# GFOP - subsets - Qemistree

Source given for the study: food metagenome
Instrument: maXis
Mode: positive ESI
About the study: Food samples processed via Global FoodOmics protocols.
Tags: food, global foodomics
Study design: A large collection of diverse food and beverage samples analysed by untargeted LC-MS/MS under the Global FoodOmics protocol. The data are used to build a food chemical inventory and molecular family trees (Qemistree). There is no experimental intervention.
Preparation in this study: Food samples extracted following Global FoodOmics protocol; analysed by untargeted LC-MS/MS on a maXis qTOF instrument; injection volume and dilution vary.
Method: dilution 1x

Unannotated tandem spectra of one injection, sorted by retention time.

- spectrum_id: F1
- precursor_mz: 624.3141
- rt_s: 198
622.0296 = 999
558.0167 = 34
540.0059 = 108
477.9903 = 42
475.9930 = 22
393.9717 = 21

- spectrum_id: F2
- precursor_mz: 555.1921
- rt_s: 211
395.1438 = 33
394.1428 = 234
393.1398 = 999
375.1303 = 51
260.0819 = 40
259.0817 = 356
177.0536 = 48

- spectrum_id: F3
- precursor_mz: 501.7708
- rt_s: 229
210.1567 = 124
209.1529 = 999
193.1600 = 30
191.1423 = 105
173.1300 = 52
166.1303 = 39
165.1276 = 165
163.0385 = 37
152.1158 = 36
151.1101 = 218
149.1323 = 25
149.0951 = 35
145.0463 = 35
137.0960 = 72
133.1021 = 44
121.1002 = 33
86.0963 = 27

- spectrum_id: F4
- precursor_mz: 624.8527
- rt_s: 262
623.0316 = 148
622.0292 = 999
558.0159 = 34
540.0063 = 103
477.9890 = 35
475.9932 = 22
393.9706 = 23
217.1210 = 25

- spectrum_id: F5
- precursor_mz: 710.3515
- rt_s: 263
545.2712 = 221
510.2780 = 155
509.2755 = 487
446.2034 = 270
429.1765 = 114
418.2075 = 135
345.2002 = 93
344.1962 = 444
332.1599 = 126
316.2002 = 120
299.1346 = 274
282.1099 = 115
281.1244 = 190
265.1545 = 143
247.1417 = 117
246.1304 = 166
245.1282 = 999
219.1483 = 109
218.1365 = 114
217.1330 = 681
202.0817 = 155
174.0874 = 123

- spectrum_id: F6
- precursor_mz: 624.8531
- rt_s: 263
623.0320 = 158
622.0287 = 999
558.0161 = 37
540.0055 = 109
477.9893 = 39
475.9937 = 23
393.9700 = 23

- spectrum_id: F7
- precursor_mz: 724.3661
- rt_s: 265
724.3643 = 83
706.3566 = 72
559.2877 = 161
541.2719 = 95
510.2821 = 224
509.2743 = 698
460.2210 = 146
345.1976 = 86
344.1974 = 448
316.2018 = 117
295.1382 = 88
265.1550 = 183
247.1431 = 115
246.1298 = 182
245.1276 = 999
219.1496 = 73
217.1340 = 588
216.0982 = 134
198.0875 = 77
188.1014 = 147
143.0826 = 67
120.0800 = 72

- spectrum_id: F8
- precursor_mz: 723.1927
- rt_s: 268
704.4443 = 23
590.3355 = 24
543.1445 = 30
491.2626 = 48
402.1927 = 23
346.2125 = 21
345.2128 = 49
315.1622 = 22
245.1298 = 29
242.1844 = 35
217.1181 = 59
208.0685 = 124
207.0649 = 999
176.0396 = 25
175.0376 = 200
173.1293 = 24
164.0395 = 38
163.0384 = 540
147.0425 = 39
135.0428 = 27
129.1021 = 52
119.0473 = 22

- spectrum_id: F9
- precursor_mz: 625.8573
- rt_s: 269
624.0365 = 173
623.0320 = 999
622.0286 = 329
559.0193 = 35
558.0159 = 36
541.0081 = 89
540.0057 = 74
478.9928 = 29
477.9870 = 36
393.9699 = 25

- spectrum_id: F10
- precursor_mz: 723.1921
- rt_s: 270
208.0682 = 125
207.0648 = 999
176.0412 = 25
175.0386 = 239
164.0423 = 50
163.0383 = 461
147.0441 = 40

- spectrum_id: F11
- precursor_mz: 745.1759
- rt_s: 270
745.1745 = 765
583.1453 = 192
565.1301 = 72
540.1210 = 245
539.1168 = 572
523.1126 = 97
522.1107 = 361
521.1042 = 999
494.1134 = 84
493.1161 = 216
378.0881 = 72
377.0844 = 305
360.0786 = 99
359.0710 = 207
341.0614 = 165
313.0696 = 79
229.0446 = 123
207.0639 = 299
185.0197 = 56
179.0321 = 54
175.0406 = 94
163.0388 = 229

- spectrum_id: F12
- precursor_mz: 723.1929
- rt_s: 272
245.1450 = 23
208.0690 = 114
207.0649 = 999
177.0555 = 75
176.0437 = 35
175.0383 = 248
164.0430 = 54
163.0379 = 523
147.0395 = 36
145.0265 = 30
135.0454 = 40

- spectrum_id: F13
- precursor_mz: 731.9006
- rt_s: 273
672.3950 = 198
631.8643 = 314
631.3633 = 366
559.3096 = 456
545.2706 = 158
491.2647 = 204
431.2157 = 733
394.2116 = 161
346.2115 = 242
344.1957 = 514
299.1352 = 200
247.1443 = 622
246.1312 = 174
245.1283 = 999
242.1865 = 311
219.1484 = 281
217.1330 = 789
202.0808 = 203
174.0868 = 334
157.0611 = 156
129.1015 = 508
120.0806 = 160

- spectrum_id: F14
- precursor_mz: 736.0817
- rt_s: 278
672.3923 = 347
656.4084 = 171
631.3652 = 166
594.8222 = 209
559.3091 = 525
521.2847 = 184
473.2616 = 290
472.7639 = 329
464.2558 = 232
463.7543 = 391
432.2185 = 229
431.2137 = 999
346.2112 = 224
344.1972 = 229
247.1442 = 629
245.1280 = 499
242.1852 = 380
219.1462 = 448
217.1326 = 435
202.0797 = 183
129.1014 = 573
120.0811 = 409

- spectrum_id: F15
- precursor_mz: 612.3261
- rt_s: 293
610.3378 = 52
539.2594 = 111
511.2725 = 69
506.3351 = 55
449.7653 = 118
449.2658 = 180
442.2078 = 78
393.1955 = 82
392.1970 = 222
359.2652 = 62
300.1406 = 91
299.1392 = 340
295.1423 = 109
267.1494 = 98
260.1960 = 76
246.1314 = 51
245.1285 = 207
217.1343 = 222
147.1130 = 67
137.0786 = 121
136.0749 = 999
120.0797 = 94

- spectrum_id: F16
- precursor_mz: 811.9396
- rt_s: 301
751.4183 = 92
639.3393 = 84
638.3358 = 155
539.2652 = 105
511.2697 = 111
499.2517 = 166
394.2114 = 99
393.2052 = 83
392.1959 = 163
364.1874 = 188
346.1749 = 387
345.2162 = 175
299.1396 = 152
295.1438 = 97
245.1299 = 263
217.1176 = 311
201.1218 = 95
183.1135 = 68
137.0799 = 80
136.0753 = 999
129.1021 = 160
120.0795 = 68

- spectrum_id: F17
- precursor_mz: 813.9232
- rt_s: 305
751.4182 = 202
656.4363 = 316
648.3876 = 378
647.8871 = 654
647.3841 = 802
638.3345 = 274
543.3494 = 311
539.2672 = 281
415.2547 = 411
394.2161 = 259
393.2014 = 184
392.1956 = 539
327.1340 = 342
300.1439 = 312
299.1390 = 881
295.1431 = 328
267.1480 = 211
245.1280 = 893
217.1320 = 674
136.0746 = 999
129.1016 = 359
120.0799 = 196

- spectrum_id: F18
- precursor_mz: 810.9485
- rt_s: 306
656.4351 = 177
648.3868 = 252
647.8871 = 628
647.3835 = 724
638.3328 = 303
543.3498 = 354
539.2643 = 307
511.2711 = 172
415.2555 = 470
394.2122 = 252
392.1968 = 596
327.1336 = 349
300.1404 = 154
299.1386 = 982
295.1437 = 334
267.1494 = 159
245.1283 = 923
242.1854 = 175
217.1328 = 856
136.0755 = 999
129.1016 = 320
120.0810 = 209

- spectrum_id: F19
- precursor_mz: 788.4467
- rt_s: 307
755.5038 = 102
744.4438 = 80
743.4387 = 199
656.4247 = 118
647.3829 = 144
638.3334 = 117
544.3507 = 81
543.3495 = 200
539.2638 = 115
415.2546 = 306
394.2119 = 127
392.1960 = 253
295.1430 = 221
267.1486 = 110
247.1450 = 81
245.1286 = 273
242.1876 = 118
217.1329 = 301
137.0786 = 130
136.0753 = 999
129.1018 = 219
120.0811 = 247

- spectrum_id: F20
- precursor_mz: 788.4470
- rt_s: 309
755.5054 = 120
743.4413 = 172
656.4309 = 171
647.8915 = 104
543.3475 = 214
535.2865 = 120
415.2551 = 266
394.2132 = 137
392.1950 = 179
298.1789 = 82
295.1433 = 217
267.1484 = 142
247.1430 = 140
246.1323 = 83
245.1270 = 313
242.1851 = 106
217.1338 = 324
199.1045 = 108
137.0764 = 95
136.0748 = 999
129.1020 = 257
120.0831 = 245

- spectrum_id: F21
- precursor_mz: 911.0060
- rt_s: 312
911.0056 = 238
751.4157 = 102
656.4315 = 100
647.8843 = 125
647.3837 = 134
639.3383 = 100
638.3354 = 205
543.3495 = 227
539.2655 = 208
527.2502 = 160
499.2552 = 206
415.2547 = 253
392.1965 = 228
365.1902 = 100
364.1861 = 424
347.1787 = 153
346.1766 = 676
299.1402 = 148
245.1281 = 210
217.1337 = 125
201.1225 = 137
136.0752 = 999

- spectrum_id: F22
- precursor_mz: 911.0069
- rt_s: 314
911.0065 = 157
729.4150 = 85
647.3840 = 124
638.3351 = 180
543.3510 = 196
539.2635 = 173
527.2559 = 84
499.2570 = 229
415.2552 = 202
394.2123 = 88
392.1965 = 226
364.1890 = 264
347.1781 = 97
346.1756 = 492
299.1371 = 191
245.1270 = 174
242.1871 = 88
217.1343 = 109
201.1222 = 145
137.0784 = 94
136.0751 = 999
129.1024 = 107

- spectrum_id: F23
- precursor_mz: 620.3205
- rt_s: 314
559.0145 = 42
558.0168 = 358
541.0067 = 100
540.0058 = 999
478.9871 = 40
477.9890 = 382
475.9924 = 196
457.9799 = 40
455.9851 = 148
415.9714 = 127
413.9786 = 111
395.9636 = 35
393.9723 = 148
373.9665 = 35
353.9547 = 37
351.9600 = 69
349.9660 = 29
331.9530 = 87
311.9486 = 31
291.9362 = 37
289.9409 = 43
287.9483 = 31

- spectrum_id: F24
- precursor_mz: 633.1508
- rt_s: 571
633.1488 = 999
372.1036 = 50
361.0258 = 49
359.0336 = 31
358.0647 = 39
357.0695 = 98
356.0683 = 105
355.0712 = 67
302.0602 = 32
301.0585 = 62
300.0599 = 45
299.0644 = 70
287.0055 = 57
286.0058 = 28
285.0118 = 48
225.0595 = 88
223.0653 = 70
73.0472 = 52

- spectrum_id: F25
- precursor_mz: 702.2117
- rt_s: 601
575.5035 = 129
429.0901 = 236
373.0963 = 107
372.1018 = 98
371.0986 = 272
365.1036 = 125
359.0278 = 404
357.0652 = 195
356.0689 = 350
355.0700 = 999
341.0168 = 122
301.0580 = 95
300.0647 = 100
299.0608 = 510
297.0823 = 105
286.0142 = 97
285.0115 = 252
281.0498 = 120
225.0424 = 102
223.0634 = 501
167.0567 = 95
149.0443 = 148

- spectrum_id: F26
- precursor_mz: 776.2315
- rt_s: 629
595.4729 = 117
445.1157 = 116
431.0872 = 101
429.0900 = 180
415.0337 = 107
372.1032 = 163
371.1010 = 318
361.0215 = 89
360.0263 = 97
359.0291 = 325
357.0688 = 137
356.0701 = 288
355.0695 = 999
341.0175 = 90
301.0586 = 114
300.0602 = 103
299.0614 = 358
285.0064 = 207
281.0485 = 149
223.0639 = 375
184.0739 = 336
167.0533 = 110

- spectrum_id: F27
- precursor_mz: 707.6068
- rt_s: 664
707.6075 = 999
705.5930 = 16
203.0503 = 8

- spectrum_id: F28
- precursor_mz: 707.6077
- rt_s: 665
707.6061 = 999
705.5908 = 107
705.4517 = 11
365.1066 = 16
203.0540 = 15
190.8906 = 10

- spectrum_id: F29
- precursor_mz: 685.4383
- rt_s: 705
685.4365 = 999
215.9981 = 14

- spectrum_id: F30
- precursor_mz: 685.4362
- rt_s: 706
685.4363 = 999

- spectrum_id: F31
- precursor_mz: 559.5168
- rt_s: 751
559.5173 = 999
365.1071 = 104
217.9508 = 48
185.0432 = 41
87.9789 = 46

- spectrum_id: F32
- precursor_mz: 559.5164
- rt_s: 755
559.5187 = 999
365.1045 = 134
203.0568 = 46
173.9892 = 60
